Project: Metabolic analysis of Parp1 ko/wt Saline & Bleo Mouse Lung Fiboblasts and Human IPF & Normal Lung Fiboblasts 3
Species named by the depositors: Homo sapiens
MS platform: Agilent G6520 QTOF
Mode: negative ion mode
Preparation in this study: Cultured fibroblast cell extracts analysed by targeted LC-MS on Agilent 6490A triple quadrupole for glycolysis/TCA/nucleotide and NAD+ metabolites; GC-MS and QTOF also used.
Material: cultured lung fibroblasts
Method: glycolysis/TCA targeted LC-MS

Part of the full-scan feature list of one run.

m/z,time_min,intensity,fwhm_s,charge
288.948,17.74,2.0e3,10,-
565.045,17.78,3.0e4,14,1
587.027,17.78,3.3e3,15,1
664.115,17.79,1.3e4,15,1
603.001,17.79,2.4e3,15,-
255.113,17.83,5.1e3,15,1
425.079,17.83,4.0e3,14,-
184.001,17.83,2.4e3,13,-
333.090,17.84,5.6e3,12,-
217.002,17.86,3.7e3,59,-
346.054,17.88,2.2e4,15,1
165.018,17.91,3.5e3,14,-
323.027,17.93,8.7e3,15,-
121.029,17.94,3.1e3,16,-
247.041,17.96,2.5e3,26,1
216.995,18.01,3.5e3,11,-
154.946,18.03,3.3e3,43,-
112.936,18.08,2.7e3,9,-
176.936,18.09,2.3e3,15,-
216.926,18.09,2.2e3,18,-
234.913,18.13,2.3e3,14,-
252.923,18.13,1.7e3,10,-
174.947,18.18,1.1e4,21,-
232.923,18.26,4.4e3,61,1
286.911,18.29,2.4e3,61,-
588.073,18.29,2.1e3,12,-
249.033,18.31,1.6e3,22,-
136.932,18.44,1.6e3,45,-
613.142,18.51,1.8e3,18,-
134.893,18.53,1.7e4,18,1
194.905,18.53,5.9e3,21,1
649.098,18.53,2.5e3,17,1
611.142,18.56,1.2e4,17,1
305.066,18.56,2.0e3,17,-
116.928,18.56,2.0e3,14,-
633.124,18.58,1.7e3,17,1
362.049,18.71,4.7e3,15,1
247.040,18.71,3.5e3,34,-
457.156,18.81,1.7e4,16,1
247.042,18.81,4.1e3,27,-
